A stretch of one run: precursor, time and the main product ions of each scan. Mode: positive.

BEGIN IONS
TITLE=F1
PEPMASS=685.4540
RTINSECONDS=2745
158.9665 49
174.9437 49
181.0841 44
216.9241 44
226.9493 100
265.9714 49
294.9412 47
311.2988 78
315.2131 60
339.3462 51
427.3435 47
430.9250 53
546.2570 44
615.5332 44
617.2328 47
617.5112 62
683.4705 73
683.6472 49
END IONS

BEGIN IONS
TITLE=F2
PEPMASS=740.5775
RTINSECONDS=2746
146.9819 42
164.0009 9
184.0735 100
226.9513 18
365.1250 10
365.3097 12
399.2447 13
535.5201 19
536.5093 13
546.4526 9
557.4923 13
571.4761 11
669.4537 13
681.4810 61
682.4910 34
695.4510 13
728.5268 20
729.5344 10
END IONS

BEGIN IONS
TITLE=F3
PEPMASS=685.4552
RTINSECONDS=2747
226.9488 100
265.2539 39
267.9710 42
294.9398 34
311.2874 32
362.9364 24
376.2826 34
433.3275 39
445.1062 37
500.3960 42
545.4578 32
616.5544 32
617.5052 53
618.4762 34
619.5168 30
670.9808 32
END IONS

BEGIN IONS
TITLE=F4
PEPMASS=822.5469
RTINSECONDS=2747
139.0350 5
146.9809 23
184.0729 46
185.0706 8
226.9495 8
242.9175 5
362.9238 7
571.4696 11
645.1503 6
695.4832 28
696.4568 13
754.5322 100
755.5403 56
756.5461 23
757.5734 9
762.5555 6
820.5019 6
820.5984 7
END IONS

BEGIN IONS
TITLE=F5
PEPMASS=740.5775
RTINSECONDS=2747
124.9984 11
146.9813 69
184.0730 100
226.9521 11
362.9239 10
399.2481 18
400.2509 13
535.5072 30
536.5103 9
545.4540 10
557.4944 9
558.4932 12
571.4744 12
669.4524 11
681.4841 81
682.4850 19
728.5219 15
738.5015 10
END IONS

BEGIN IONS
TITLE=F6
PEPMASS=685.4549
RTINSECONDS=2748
226.9534 100
294.9325 52
297.2794 100
311.2289 30
311.3070 30
381.2812 46
399.2547 32
451.1998 56
478.4015 40
617.5104 52
650.4270 38
659.0547 38
682.9755 42
683.4124 32
END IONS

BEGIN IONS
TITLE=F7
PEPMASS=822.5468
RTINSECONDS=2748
109.0993 6
146.9825 17
158.9613 11
162.9563 6
184.0722 37
226.9494 8
362.9197 8
430.9158 6
571.4660 14
572.4724 7
695.4653 33
696.4698 13
754.5383 100
755.5410 50
756.5435 14
757.5579 11
759.5136 5
819.5881 8
END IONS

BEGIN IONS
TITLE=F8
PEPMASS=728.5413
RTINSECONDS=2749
125.0041 2
146.9824 20
184.0740 100
185.0772 3
361.2741 5
362.2751 3
523.4717 8
545.4548 14
546.4587 4
669.4485 11
670.4514 5
685.4362 12
686.4384 10
687.4462 4
END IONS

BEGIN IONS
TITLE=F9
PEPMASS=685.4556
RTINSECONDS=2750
110.0359 51
226.9532 100
227.9504 51
297.2910 57
311.2885 84
321.2135 65
343.2539 54
350.2099 54
355.0670 54
365.2994 62
399.2608 54
400.2426 54
411.3198 51
504.2188 54
615.3206 54
617.4996 78
650.4226 51
683.6310 51
END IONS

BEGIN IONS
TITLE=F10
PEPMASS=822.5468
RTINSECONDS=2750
126.9105 6
146.9809 10
184.0729 36
362.9272 7
430.9056 7
436.8980 6
549.4767 9
555.4534 6
571.4648 17
695.4673 27
696.4756 13
697.4633 7
728.5176 11
754.5366 100
755.5355 65
756.5380 9
757.5494 8
761.5375 7
END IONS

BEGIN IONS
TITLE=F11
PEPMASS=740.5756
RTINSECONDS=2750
146.9821 51
158.9619 10
184.0727 100
185.0783 11
226.9516 17
362.9219 14
399.2521 15
400.2587 9
535.5082 27
536.5153 15
545.4593 8
557.4832 16
572.4678 9
670.4379 10
681.4870 52
682.4846 15
728.5113 18
729.5228 9
END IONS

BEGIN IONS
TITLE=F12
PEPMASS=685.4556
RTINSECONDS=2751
137.0544 75
146.9798 62
226.9503 56
227.1171 66
311.3111 66
315.2169 72
319.2253 62
338.9657 66
339.3062 69
345.2353 62
449.3785 66
545.4539 59
583.0448 81
616.5676 41
617.5156 100
618.5095 44
682.6397 62
END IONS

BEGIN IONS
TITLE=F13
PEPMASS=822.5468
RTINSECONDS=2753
52.9349 6
125.0652 6
146.9831 17
158.9625 6
184.0739 38
205.0479 6
226.9516 9
474.2588 7
527.0206 6
549.4872 7
571.4703 12
695.4671 40
696.4671 21
697.4630 7
754.5346 100
755.5405 59
756.5391 24
757.5472 14
END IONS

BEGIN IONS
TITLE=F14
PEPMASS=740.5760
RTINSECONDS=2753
146.9806 45
158.9625 8
184.0737 100
226.9496 22
362.9282 6
399.2470 10
535.5076 17
545.4498 8
557.4962 9
571.4755 9
572.4587 7
572.4915 9
669.4455 7
681.4836 59
682.4814 23
683.4911 6
695.4484 9
728.5112 12
END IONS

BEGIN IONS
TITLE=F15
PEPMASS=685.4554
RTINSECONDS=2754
146.9870 54
158.9685 41
203.0228 43
226.9490 100
265.9699 48
297.2759 43
311.2299 41
312.2900 41
353.2849 41
551.3658 41
609.3924 41
616.5542 50
618.5429 37
631.5778 41
642.3656 43
656.7352 57
683.5067 28
END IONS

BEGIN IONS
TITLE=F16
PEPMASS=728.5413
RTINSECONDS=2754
146.9818 27
184.0735 100
185.0750 3
226.9529 5
361.2758 4
362.2772 3
523.4698 5
545.4530 8
546.4594 4
669.4478 10
670.4473 4
685.4367 18
686.4349 7
687.4418 3
END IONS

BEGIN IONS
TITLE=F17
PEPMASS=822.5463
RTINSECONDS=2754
146.9812 21
157.0778 5
184.0740 29
185.0800 6
187.0149 5
226.9504 6
310.9108 5
406.4875 5
571.4786 7
695.4659 22
696.4558 9
697.4686 7
752.4955 5
754.5363 100
755.5331 43
756.5436 11
820.6179 6
822.5538 8
END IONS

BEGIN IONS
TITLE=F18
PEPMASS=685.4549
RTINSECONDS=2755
146.9806 42
158.9685 42
164.0202 55
184.0740 52
226.9509 100
295.9376 52
297.2846 87
311.2230 50
311.2896 55
345.1942 57
451.2131 45
479.2331 52
553.2490 47
616.5692 47
618.3922 57
650.9199 57
651.2953 52
681.8184 52
END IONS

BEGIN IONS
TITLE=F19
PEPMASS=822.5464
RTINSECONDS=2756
146.9800 18
158.0962 4
158.9673 9
184.0733 25
185.0827 5
226.9535 11
347.0140 5
430.9129 8
571.4669 9
572.4715 6
685.4376 5
688.4533 6
695.4670 17
754.5333 100
755.5408 44
756.5361 8
757.5515 7
820.5775 5
END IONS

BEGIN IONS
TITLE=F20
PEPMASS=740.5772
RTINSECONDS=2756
146.9813 28
164.9917 8
184.0728 100
185.0718 8
226.9513 17
381.2984 10
382.3035 10
523.4775 9
535.5132 24
549.4818 7
557.4844 10
571.4706 7
601.5204 7
681.4821 42
682.4904 22
683.5023 8
695.4662 8
728.5191 10
END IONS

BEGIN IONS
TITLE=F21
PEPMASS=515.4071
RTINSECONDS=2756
106.9484 78
174.9418 96
176.0683 100
226.9506 74
256.0106 81
258.0729 81
382.2996 89
423.1861 78
451.3103 74
468.1862 70
478.2369 70
513.4200 48
END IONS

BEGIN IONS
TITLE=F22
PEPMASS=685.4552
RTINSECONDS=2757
158.9691 92
226.9520 73
275.0768 81
301.2352 73
390.2789 77
617.5102 100
618.5196 54
652.3568 73
682.8213 73
683.4163 58
683.4656 58
683.5314 77
683.6112 100
END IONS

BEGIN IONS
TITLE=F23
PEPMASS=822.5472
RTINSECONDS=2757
146.9816 17
158.9649 6
164.0076 5
184.0744 31
185.0744 8
226.9537 7
362.9222 9
461.3760 6
573.4926 6
655.4630 6
686.4211 5
695.4567 30
696.4578 12
754.5365 100
755.5442 60
756.5388 20
818.6553 5
820.5372 5
END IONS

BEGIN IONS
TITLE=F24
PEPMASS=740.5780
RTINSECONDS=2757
109.0995 11
146.9820 45
184.0733 100
185.0771 9
226.9536 17
381.2988 12
430.9158 7
535.5090 19
536.5116 10
557.4893 16
601.5325 8
670.4450 17
681.4816 52
682.4818 23
683.4882 10
695.4528 9
728.5276 11
732.5599 7
END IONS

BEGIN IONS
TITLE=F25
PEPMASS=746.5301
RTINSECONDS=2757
107.0863 7
120.9665 7
145.9990 9
146.9852 9
164.0080 40
184.0728 100
185.0769 13
226.9519 14
279.2677 11
361.2756 19
387.2918 11
388.2895 7
464.3059 9
571.4645 7
605.5500 38
606.5550 19
703.4704 16
704.4773 9
END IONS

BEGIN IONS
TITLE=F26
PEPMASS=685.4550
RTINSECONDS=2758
129.9885 30
226.9476 100
260.0282 30
297.2726 28
321.2673 28
325.2851 31
362.9361 22
373.3615 33
532.3144 28
545.4647 22
615.1685 31
617.5024 25
619.5240 28
670.6602 24
682.6380 24
683.4499 36
683.6597 33
END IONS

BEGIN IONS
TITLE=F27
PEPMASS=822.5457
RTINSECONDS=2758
142.0543 8
146.9827 12
164.0101 9
184.0733 58
362.9239 7
365.0643 7
401.2620 7
498.8912 8
571.4694 12
685.4384 10
686.4279 11
695.4647 32
696.4620 14
697.4773 10
754.5344 100
755.5371 53
756.5428 24
757.5488 12
END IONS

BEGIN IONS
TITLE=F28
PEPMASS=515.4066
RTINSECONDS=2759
135.0023 70
158.9624 100
159.9667 78
174.9411 70
175.0332 70
226.9524 67
245.2628 70
263.1698 78
381.3060 67
425.3978 81
END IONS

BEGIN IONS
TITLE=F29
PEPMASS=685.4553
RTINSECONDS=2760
146.9832 51
158.9624 78
164.0101 41
226.9522 100
265.9605 51
297.2714 71
362.9318 33
364.2557 47
443.2922 45
597.4622 41
615.1340 37
617.5115 37
650.9457 45
END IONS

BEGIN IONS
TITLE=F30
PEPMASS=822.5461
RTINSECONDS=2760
146.9823 13
157.0785 7
184.0753 50
185.0691 10
226.9508 7
362.9292 11
430.9139 18
557.5223 7
562.5189 8
571.4720 9
685.4496 9
695.4623 35
696.4617 14
697.4788 10
754.5373 100
755.5381 58
756.5398 12
782.5573 7
END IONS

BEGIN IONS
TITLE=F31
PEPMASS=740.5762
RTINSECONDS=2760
146.9828 47
158.9669 19
164.0130 7
184.0728 100
186.0783 12
226.9583 13
265.9584 7
362.9289 14
381.2975 11
535.5045 18
536.5248 8
558.5074 8
571.4660 9
681.4808 62
682.4844 32
683.4711 14
695.4626 11
729.5270 7
END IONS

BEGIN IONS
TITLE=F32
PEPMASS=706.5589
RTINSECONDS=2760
158.9629 2
184.0741 100
185.0751 12
226.9520 21
430.9061 2
551.3179 4
END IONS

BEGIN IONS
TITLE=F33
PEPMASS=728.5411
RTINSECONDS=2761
146.9821 23
184.0737 100
226.9512 3
361.2729 3
362.2761 4
523.4659 5
545.4551 9
546.4542 3
669.4493 10
670.4478 4
685.4349 20
686.4418 10
687.4413 3
END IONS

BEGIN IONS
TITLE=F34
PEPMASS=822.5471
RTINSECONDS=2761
146.9824 18
184.0733 34
226.9500 17
263.1277 6
294.9399 8
430.9099 7
549.4927 6
571.4731 9
572.4623 7
685.4044 8
695.4563 18
696.4662 8
754.5374 100
755.5370 46
756.5515 21
757.5512 7
820.5049 6
820.5674 8
END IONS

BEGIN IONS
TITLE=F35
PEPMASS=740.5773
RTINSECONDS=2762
146.9828 36
164.0059 8
184.0742 100
226.9503 11
265.9605 8
381.2944 11
432.9154 8
504.3442 9
535.5052 10
536.5112 10
557.4880 11
558.4870 11
571.4650 14
669.4459 10
681.4821 68
682.4836 27
695.4711 15
728.5185 9
END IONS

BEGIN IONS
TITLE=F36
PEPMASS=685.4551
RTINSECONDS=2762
146.9892 63
164.0150 90
184.0793 63
226.9494 47
227.9505 63
268.9580 67
276.9394 63
297.2695 63
301.2694 67
430.9099 70
435.1794 77
598.4437 67
618.5059 100
650.9046 70
651.4170 63
654.9026 97
681.4994 83
683.4724 70
END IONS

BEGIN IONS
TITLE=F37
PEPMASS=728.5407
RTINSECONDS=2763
146.9820 21
147.9853 2
184.0734 100
185.0757 4
226.9507 4
361.2740 4
362.2752 2
362.9278 3
478.3195 3
523.4722 6
524.4766 2
545.4544 11
546.4600 3
669.4489 10
670.4521 4
685.4341 22
686.4398 16
687.4396 4
END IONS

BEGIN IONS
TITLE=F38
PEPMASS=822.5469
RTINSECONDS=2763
146.9811 10
157.0804 8
184.0744 40
202.0835 5
362.9248 7
430.9077 7
571.4735 12
572.4761 5
685.4368 6
695.4612 22
731.5110 6
754.5361 100
755.5397 53
756.5472 28
757.5422 5
761.5022 5
766.5606 6
819.6251 5
END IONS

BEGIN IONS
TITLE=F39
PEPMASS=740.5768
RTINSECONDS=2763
146.9831 27
184.0735 100
197.1232 6
226.9531 7
239.0935 6
279.2661 10
362.9218 6
381.2973 7
535.5095 11
545.4558 7
557.4899 6
669.4410 7
681.4808 43
682.4891 15
683.4641 7
683.4966 7
695.4639 7
696.4617 7
END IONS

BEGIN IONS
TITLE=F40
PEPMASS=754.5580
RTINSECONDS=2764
146.9815 100
147.9859 3
184.0731 25
226.9533 7
361.2760 12
362.2807 4
439.2215 4
498.2956 4
549.4897 23
550.4858 6
551.5004 3
571.4677 53
572.4700 19
573.4725 5
685.4348 8
695.4626 62
696.4644 26
697.4721 15
END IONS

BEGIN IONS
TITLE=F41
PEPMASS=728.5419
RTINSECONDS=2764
146.9821 21
184.0736 100
185.0778 2
226.9495 3
361.2721 2
362.2782 3
523.4676 5
545.4548 7
546.4573 3
669.4438 8
670.4498 3
685.4345 28
686.4350 16
687.4436 5
END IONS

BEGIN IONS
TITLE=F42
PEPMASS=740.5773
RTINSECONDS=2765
146.9817 52
184.0733 100
185.0759 15
194.9992 11
226.9501 43
381.2959 32
430.9153 12
535.5062 19
536.5187 8
557.4742 9
566.2968 7
571.4730 8
669.4413 7
681.4786 42
682.4874 22
697.4568 7
728.5255 8
732.5580 7
END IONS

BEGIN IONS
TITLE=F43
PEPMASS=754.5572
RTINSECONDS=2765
146.9821 100
184.0747 16
361.2758 8
387.2879 4
389.3041 4
478.3278 3
498.3031 3
549.4852 21
550.4925 8
551.5068 5
571.4684 67
572.4727 25
573.4757 5
685.4352 8
686.4372 5
695.4625 67
696.4686 30
697.4731 7
END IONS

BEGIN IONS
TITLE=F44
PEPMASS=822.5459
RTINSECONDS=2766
146.9834 15
184.0734 25
185.0713 9
226.9522 8
362.9287 9
512.8899 7
549.4822 8
557.5125 7
571.4626 11
572.4642 8
672.8825 7
685.4437 12
695.4609 20
696.4442 15
754.5327 100
755.5396 50
756.5445 11
820.5963 10
END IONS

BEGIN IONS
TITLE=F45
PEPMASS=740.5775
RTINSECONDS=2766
146.9823 45
162.9531 13
164.0046 8
184.0730 100
206.0580 8
226.9510 17
362.9237 8
381.2936 20
535.5058 30
536.5125 9
545.4587 10
557.4891 9
571.4779 9
601.5273 12
681.4810 45
682.4879 15
729.5074 9
729.5497 8
END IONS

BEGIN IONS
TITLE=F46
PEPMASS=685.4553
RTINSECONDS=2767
163.1506 85
165.0862 74
207.0769 70
265.9604 74
329.2484 70
353.2937 89
371.1634 74
391.3123 78
488.4077 70
616.5676 70
619.5646 78
650.4106 74
650.9096 70
653.3214 81
676.3651 96
681.4897 100
683.4514 74
683.8914 100
END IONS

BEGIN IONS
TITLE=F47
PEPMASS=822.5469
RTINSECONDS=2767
117.0708 6
146.9823 14
184.0724 30
206.0425 6
226.9486 16
237.2128 6
273.1740 6
446.9034 6
571.4701 8
582.8810 7
637.5249 8
685.4393 7
695.4623 30
754.5378 100
755.5400 63
756.5434 9
757.5425 13
819.6167 8
END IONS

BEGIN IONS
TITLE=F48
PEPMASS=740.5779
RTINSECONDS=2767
146.9819 44
184.0737 100
185.0804 10
226.9521 12
242.9280 8
381.2954 22
504.1120 7
535.5123 15
545.4681 7
557.4910 9
571.4677 7
601.5469 8
634.8650 8
681.4788 32
682.4886 38
683.4841 15
695.4556 8
728.5146 9
END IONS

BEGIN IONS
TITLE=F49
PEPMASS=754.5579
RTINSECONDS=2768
146.9819 100
147.9850 9
164.0113 4
184.0732 18
226.9531 3
362.2786 3
387.2874 3
439.2234 4
549.4866 15
550.4881 4
571.4699 50
572.4745 21
573.4783 6
685.4333 11
686.4346 4
695.4625 51
696.4669 20
697.4678 11
END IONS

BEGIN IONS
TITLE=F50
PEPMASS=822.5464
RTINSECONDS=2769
146.9815 7
157.0831 7
184.0719 25
226.9484 17
365.2958 7
430.9077 9
566.8807 7
571.4618 10
573.4995 7
669.4470 7
695.4626 25
696.4622 7
728.5233 12
754.5344 100
755.5370 43
756.5412 24
757.5616 9
820.6324 17
END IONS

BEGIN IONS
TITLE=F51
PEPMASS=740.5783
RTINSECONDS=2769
135.1177 9
146.9819 54
158.9641 13
184.0734 100
226.9514 28
265.9586 10
362.9324 15
381.2982 52
385.2401 8
535.5108 20
536.5181 10
557.4795 11
681.4851 70
682.4929 24
695.4451 10
695.4647 9
728.5243 21
729.5198 11
END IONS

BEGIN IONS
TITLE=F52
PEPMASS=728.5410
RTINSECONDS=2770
146.9822 18
184.0734 100
185.0770 2
226.9508 5
361.2700 3
362.2823 2
523.4720 4
545.4509 9
546.4547 3
669.4458 10
670.4456 3
685.4343 31
686.4378 23
687.4441 6
END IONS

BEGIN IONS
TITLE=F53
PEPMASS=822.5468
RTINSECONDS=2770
146.9807 26
184.0718 41
185.0736 6
226.9522 16
294.9361 10
394.2906 6
566.8879 7
571.4709 18
572.4758 10
685.4294 9
695.4570 16
696.4621 10
753.8372 6
754.5327 100
755.5380 34
756.5426 9
820.5456 10
820.6145 7
END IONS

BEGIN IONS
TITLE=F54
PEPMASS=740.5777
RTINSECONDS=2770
123.1161 8
146.9815 42
164.0097 10
184.0732 100
185.0802 8
226.9549 9
359.0225 9
362.9289 7
381.2957 19
535.5060 16
536.5133 16
549.4857 8
602.5229 7
681.4817 65
682.4857 26
683.4897 13
728.5163 8
729.5266 8
END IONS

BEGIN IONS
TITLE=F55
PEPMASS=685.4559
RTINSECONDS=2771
158.9677 100
226.9529 55
258.0118 53
294.2637 53
383.2067 58
483.3715 53
495.3028 53
535.3541 55
616.1586 82
616.2375 53
617.5126 82
618.5139 78
650.4205 53
682.5424 55
683.4484 53
END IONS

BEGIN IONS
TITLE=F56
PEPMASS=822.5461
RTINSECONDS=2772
146.9817 22
159.1100 7
184.0726 53
226.9526 12
293.8410 7
354.9130 7
362.9341 7
502.8933 7
571.4707 14
685.4372 7
686.4357 12
695.4550 31
696.4647 17
754.5363 100
755.5378 49
756.5356 15
818.6282 7
820.5351 9
END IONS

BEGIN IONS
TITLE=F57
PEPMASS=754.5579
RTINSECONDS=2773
146.9822 100
164.9925 4
184.0745 24
203.1770 4
279.2641 4
361.2739 8
362.2806 7
389.3081 4
549.4891 22
550.4921 6
571.4692 57
572.4737 21
573.4703 7
685.4349 8
686.4349 4
695.4600 56
696.4647 34
697.4749 7
END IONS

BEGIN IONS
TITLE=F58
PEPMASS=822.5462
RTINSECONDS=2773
146.9809 8
156.1399 8
157.0824 11
158.9662 10
184.0750 44
226.9506 19
294.9294 11
362.9242 7
571.4664 13
572.4810 8
685.4348 12
686.4291 21
695.4662 28
696.4739 14
697.4607 8
754.5380 100
755.5389 78
756.5361 27
END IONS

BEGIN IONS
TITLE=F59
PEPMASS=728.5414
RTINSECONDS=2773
124.9992 3
146.9809 18
184.0735 100
185.0768 4
226.9501 4
361.2770 3
362.2788 3
523.4659 3
524.4736 2
545.4495 6
546.4512 4
669.4474 12
670.4539 2
685.4344 45
686.4370 25
687.4412 8
END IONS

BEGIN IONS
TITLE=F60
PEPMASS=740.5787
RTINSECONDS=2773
146.9823 45
184.0738 100
185.0760 11
206.0538 15
226.9500 16
265.9656 9
315.2305 7
381.2982 26
474.3015 8
535.5067 24
536.5007 8
557.4816 21
669.5875 7
681.4781 58
682.4918 27
683.5027 11
684.5054 7
728.5213 14
END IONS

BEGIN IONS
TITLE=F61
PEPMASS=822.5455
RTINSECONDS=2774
146.9818 26
158.9647 8
184.0730 29
226.9541 18
362.9191 10
415.2725 7
430.9008 9
498.3031 6
571.4631 12
572.4589 7
685.4282 23
685.4930 7
686.4341 10
695.4626 22
696.4635 14
754.5316 100
755.5343 38
756.5438 15
END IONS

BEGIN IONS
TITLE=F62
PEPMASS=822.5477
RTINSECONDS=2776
80.8840 7
146.9798 18
157.0796 10
163.0895 6
184.0762 41
185.0760 10
226.9496 20
227.9545 13
362.9360 13
430.9105 10
571.4674 10
572.4973 8
685.4337 18
695.4620 24
696.4615 10
754.5345 100
755.5350 63
756.5494 22
END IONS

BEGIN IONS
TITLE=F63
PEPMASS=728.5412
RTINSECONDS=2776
146.9824 15
184.0738 100
185.0779 4
226.9518 6
361.2727 3
362.9259 2
523.4707 4
524.4778 3
545.4551 8
546.4608 4
669.4457 9
670.4478 6
685.4335 57
686.4396 41
687.4404 11
688.4426 3
END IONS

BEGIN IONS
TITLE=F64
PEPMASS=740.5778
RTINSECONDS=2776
106.9545 10
146.9814 92
153.1632 9
155.1800 9
164.0078 17
184.0734 100
226.9504 30
265.9602 10
362.9298 10
381.2975 12
382.3057 18
535.5076 19
536.4999 13
557.4893 13
681.4847 80
682.4894 32
683.4941 10
728.5135 11
END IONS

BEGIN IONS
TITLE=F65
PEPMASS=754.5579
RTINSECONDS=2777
146.9827 100
164.0092 4
184.0736 26
226.9517 5
361.2714 7
362.2767 6
441.2458 5
549.4899 14
550.4923 5
551.4919 4
571.4700 58
572.4719 22
573.4818 5
685.4358 16
686.4410 6
695.4616 81
696.4711 29
697.4708 11
END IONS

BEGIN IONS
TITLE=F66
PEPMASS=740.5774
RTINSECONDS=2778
85.8979 9
111.1210 8
146.9834 48
151.0449 9
164.0091 23
184.0730 100
185.0780 13
226.9521 11
252.9219 9
381.2985 39
382.3005 14
523.4698 14
535.5156 27
536.5034 17
557.4868 14
681.4812 74
682.4894 29
729.5267 10
END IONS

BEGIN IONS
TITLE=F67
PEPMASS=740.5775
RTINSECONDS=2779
146.9832 46
164.0096 18
184.0733 100
185.0787 10
226.9525 15
279.2635 13
359.0191 12
381.2995 44
382.3006 38
430.9167 11
535.5103 13
545.4506 12
557.5020 12
571.4584 11
681.4821 59
682.4894 32
683.4911 19
683.5419 12
END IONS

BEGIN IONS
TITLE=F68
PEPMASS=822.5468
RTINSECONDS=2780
146.9795 10
156.1396 8
157.0802 13
159.1503 7
184.0742 64
226.9550 12
362.9272 11
430.9122 7
571.4631 12
685.4310 10
686.4531 13
695.4622 24
696.4629 16
697.4687 9
754.5374 100
755.5367 56
756.5372 30
757.5550 9
END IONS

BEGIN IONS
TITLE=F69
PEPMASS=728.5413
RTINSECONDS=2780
125.0026 3
146.9818 17
184.0736 100
185.0742 3
226.9511 3
361.2729 3
362.2748 4
363.2884 2
523.4741 6
524.4810 2
545.4551 9
546.4560 4
669.4467 8
670.4488 5
685.4355 72
686.4383 38
687.4393 15
688.4410 2
END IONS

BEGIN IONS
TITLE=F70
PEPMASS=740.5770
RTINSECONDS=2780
113.1335 14
120.9665 8
146.9824 39
158.9632 10
184.0731 100
226.9511 21
237.2250 7
362.9205 10
381.2987 58
465.3598 8
467.2531 8
523.4706 10
535.5077 33
557.4792 10
602.5153 9
681.4832 55
682.4842 34
728.5069 9
END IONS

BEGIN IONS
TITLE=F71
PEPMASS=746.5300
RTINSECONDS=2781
119.0885 6
120.9666 8
145.9957 11
146.9840 9
164.0099 42
184.0734 100
185.0757 9
226.9529 5
361.2715 14
362.2711 5
386.2371 6
387.2925 13
571.4563 7
605.5495 27
606.5471 12
685.4469 5
703.4691 13
705.4756 5
END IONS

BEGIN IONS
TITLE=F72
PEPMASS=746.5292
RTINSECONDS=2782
120.9668 11
145.9972 8
146.9793 7
162.9565 10
164.0079 51
177.1648 6
184.0734 100
186.0789 6
226.9512 14
361.2768 19
387.2920 13
430.9246 6
605.5059 12
605.5513 19
606.5529 11
681.4702 8
703.4674 21
704.4685 16
END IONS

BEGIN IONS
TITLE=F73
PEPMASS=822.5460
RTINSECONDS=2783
146.9816 21
157.0829 14
157.9412 11
184.0714 38
185.0714 29
226.9506 18
430.9139 14
571.4800 14
572.4791 13
685.4302 25
686.4366 11
695.4661 23
697.4631 11
754.5350 93
755.5419 100
756.5508 20
757.5508 18
819.6290 13
END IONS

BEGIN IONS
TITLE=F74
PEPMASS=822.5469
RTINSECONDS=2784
146.9823 23
156.1399 11
157.0832 9
158.9608 12
182.1181 8
184.0717 100
226.9503 20
452.2077 8
571.4599 17
685.4349 29
686.4213 20
686.4662 8
695.4659 18
696.4698 9
754.5361 89
755.5484 55
756.5291 16
757.5420 9
END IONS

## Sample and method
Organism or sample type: Homo sapiens
Instrument: maXis
Method: maXis instrument, HPLC
Clinical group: cystic fibrosis
Material: sputum
Title: CF sputum HPLC CF v non-CF maxis
Keywords: Cystic Fibrosis
